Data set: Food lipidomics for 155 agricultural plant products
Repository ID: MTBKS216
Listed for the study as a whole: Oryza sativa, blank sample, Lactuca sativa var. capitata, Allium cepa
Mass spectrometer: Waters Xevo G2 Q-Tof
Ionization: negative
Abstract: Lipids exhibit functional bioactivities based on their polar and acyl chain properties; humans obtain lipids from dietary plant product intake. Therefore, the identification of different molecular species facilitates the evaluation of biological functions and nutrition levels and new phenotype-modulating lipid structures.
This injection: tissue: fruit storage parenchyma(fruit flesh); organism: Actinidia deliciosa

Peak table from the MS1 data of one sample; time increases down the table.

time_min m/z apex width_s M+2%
12.99 174.953 3.1e2 3 -
13.00 318.719 1.2e2 3 -
13.00 173.005 1.6e2 2 -
13.00 169.880 1.1e2 2 -
13.01 130.967 2.1e2 4 -
13.01 107.023 1.1e2 3 -
13.02 115.007 1.8e2 2 -
13.02 192.025 2.3e2 2 -
13.02 199.942 2.3e2 3 -
13.03 174.956 5.0e2 5 -
13.03 109.043 2.4e2 2 -
13.04 199.937 2.7e2 3 -
13.05 100.933 3.7e2 2 -
13.05 130.042 1.6e2 3 -
13.05 188.972 1.4e2 1 -
13.06 182.835 2.6e2 4 -
13.06 982.747 1.0e2 2 -
13.07 173.007 1.8e2 2 -
13.07 320.720 4.6e2 2 -
13.07 192.024 2.0e2 2 -
13.07 144.883 1.6e2 3 -
13.07 671.465 1.4e2 4 -
13.09 155.953 3.8e2 4 -
13.09 219.844 2.6e2 3 -
13.09 121.039 1.6e2 4 -
13.11 107.022 1.7e2 2 -
13.12 192.018 2.2e2 2 -
13.12 174.959 3.2e2 4 -
13.12 188.974 1.9e2 2 -
13.13 320.720 3.9e2 3 -
13.14 144.880 2.4e2 2 -
13.14 199.945 3.8e2 1 -
13.15 133.016 2.1e2 4 -
13.15 142.883 1.9e2 3 -
13.15 174.955 3.7e2 6 -
13.15 192.024 2.5e2 4 -
13.16 219.848 2.1e2 3 -
13.16 123.057 1.7e2 3 -
13.16 279.904 1.4e2 5 -
13.17 106.042 1.7e2 1 -
13.17 155.957 3.0e2 3 -
13.17 147.938 1.2e2 3 -
13.18 322.717 3.9e2 5 -
13.18 320.713 3.8e2 7 -
13.18 142.883 1.8e2 2 -
13.21 289.940 1.8e2 2 -
13.22 129.018 1.6e2 2 -
13.23 142.879 2.4e2 2 -
13.23 169.052 1.6e2 2 -
13.23 146.941 2.0e2 1 -
13.23 221.845 1.7e2 2 -
13.25 155.954 4.1e2 2 -
13.26 219.847 2.8e2 3 -
13.26 279.908 2.3e2 3 -
13.26 488.873 1.6e2 2 -
13.26 435.958 1.6e2 3 -
13.27 192.021 2.4e2 4 -
13.27 115.001 1.2e2 4 -
13.28 142.884 1.3e2 2 -
13.28 199.942 4.1e2 5 -
13.28 107.022 1.4e2 3 -
13.28 123.057 1.4e2 3 -
13.29 109.040 5.1e2 1 -
13.29 133.014 3.3e2 4 -
13.30 100.934 1.4e2 2 -
13.31 144.879 1.8e2 2 -
13.31 219.842 1.8e2 3 -
13.31 318.720 1.4e2 2 -
13.32 155.953 5.1e2 2 -
13.32 173.006 2.7e2 6 -
13.32 182.836 1.6e2 3 -
13.33 435.962 1.8e2 2 -
13.33 279.901 1.5e2 3 -
13.33 146.939 1.8e2 2 -
13.34 322.715 3.8e2 2 -
13.34 142.886 2.2e2 4 -
13.34 192.024 3.6e2 2 -
13.35 133.012 2.7e2 3 -
13.35 155.950 2.8e2 1 -
13.37 132.866 3.0e2 2 -
13.37 420.998 1.6e2 3 -
13.37 435.956 1.3e2 3 -
13.38 134.036 2.3e2 1 -
13.38 199.942 4.3e2 3 -
13.38 322.719 3.6e2 2 -
13.38 174.953 2.6e2 1 -
13.39 279.911 1.9e2 2 -
13.39 192.024 4.4e2 2 -
13.39 318.718 1.2e2 3 -
13.40 182.837 2.1e2 4 -
13.40 129.022 1.6e2 3 -
13.40 132.871 9.5e1 3 -
13.41 219.848 3.0e2 4 -
13.41 320.717 4.7e2 4 -
13.43 109.042 4.2e2 2 -
13.43 134.865 2.3e2 4 -
13.43 200.949 1.8e2 3 -
13.45 322.715 3.2e2 4 -
13.45 102.948 1.2e2 2 -
13.45 173.011 2.5e2 3 -
13.45 133.009 1.7e2 2 -
13.45 136.866 9.8e1 3 -
13.45 133.014 2.9e2 5 -
13.45 132.868 2.0e2 3 -
13.45 199.944 2.0e2 2 -
13.46 147.939 2.4e2 3 -
13.47 318.715 1.8e2 2 -
13.48 281.910 1.5e2 2 -
13.48 142.881 3.2e2 2 -
13.48 174.958 4.4e2 2 -
13.48 219.851 3.0e2 2 -
13.50 232.977 4.7e2 2 -
13.50 173.003 3.0e2 2 -
13.50 134.037 1.4e2 5 -
13.50 420.992 1.5e2 1 -
13.51 279.907 3.5e2 2 -
13.51 147.939 2.3e2 2 -
13.51 318.721 1.9e2 4 -
13.51 129.017 1.3e2 5 -
13.51 276.739 9.9e1 1 -
13.52 435.952 1.4e2 1 -
13.52 199.943 2.1e2 3 -
13.53 144.880 3.2e2 2 -
13.53 137.009 3.2e2 2 -
13.53 221.841 1.3e2 1 -
13.53 155.949 2.9e2 2 -
13.53 489.881 1.8e2 3 -
13.54 134.865 3.4e2 3 -
13.54 435.959 2.8e2 2 -
13.54 136.051 1.3e2 2 -
13.55 124.052 1.7e2 2 -
13.55 107.023 1.6e2 2 -
13.55 232.987 1.4e2 4 -
13.56 324.714 3.8e2 2 -
13.56 200.950 1.4e2 3 -
13.57 133.012 2.1e2 4 -
13.58 100.935 9.3e1 2 -
13.58 356.907 1.1e2 2 -
13.59 173.010 4.0e2 2 -
13.60 182.919 1.9e2 2 -
13.60 199.940 3.0e2 2 -
13.60 121.041 2.4e2 4 -
13.60 123.059 1.1e2 2 -
13.61 322.716 3.6e2 3 -
13.61 134.037 2.2e2 3 -
13.61 318.715 1.2e2 2 -
13.61 107.027 1.1e2 1 -
13.62 119.028 1.7e2 4 -
13.64 136.863 1.9e2 4 -
13.64 219.849 2.4e2 3 -
13.65 137.009 9.9e1 3 -
13.66 435.966 3.1e2 2 -
13.66 133.014 1.8e2 3 -
13.66 132.870 3.4e2 3 -
13.66 219.845 1.9e2 3 -
13.67 106.040 2.2e2 2 -
13.67 102.951 1.0e2 2 -
13.67 109.039 3.7e2 2 -
13.68 121.042 9.4e1 2 -
13.69 112.013 9.9e1 2 -
13.69 318.725 1.5e2 3 -
13.69 221.844 1.8e2 3 -
13.69 147.935 1.6e2 2 -
13.70 155.952 3.3e2 3 -
13.71 320.714 3.3e2 1 -
13.71 129.022 1.9e2 2 -
13.72 109.041 5.0e2 4 -
13.72 137.010 1.9e2 1 -
13.73 180.925 2.0e2 4 -
13.74 112.010 1.7e2 4 -
13.74 435.959 1.5e2 2 -
13.74 199.934 1.8e2 2 -
13.75 134.867 3.1e2 2 -
13.75 147.941 2.3e2 3 -
13.75 133.015 1.7e2 4 -
13.75 276.742 1.7e2 2 -
13.76 173.009 2.3e2 2 -
13.76 182.834 1.5e2 2 -
13.77 174.956 1.3e2 3 -
13.77 142.881 1.3e2 3 -
13.77 148.052 1.5e2 4 -
13.78 192.030 3.9e2 2 -
13.78 106.038 3.3e2 2 -
13.78 320.725 2.9e2 3 -
13.78 489.879 1.5e2 2 -
13.78 136.866 1.2e2 4 -
13.79 155.952 3.5e2 2 -
13.79 199.942 2.5e2 3 -
13.79 134.035 2.3e2 3 -
13.80 107.027 1.1e2 3 -
13.81 221.844 1.9e2 3 -
13.81 133.011 1.1e2 3 -
13.82 147.936 2.0e2 2 -
13.82 320.717 3.4e2 2 -
13.82 324.717 2.0e2 3 -
13.83 134.866 3.6e2 3 -
13.83 210.945 3.3e2 2 -
13.83 144.884 2.6e2 2 -
13.83 285.941 1.0e2 2 -
13.83 123.057 3.0e2 2 -
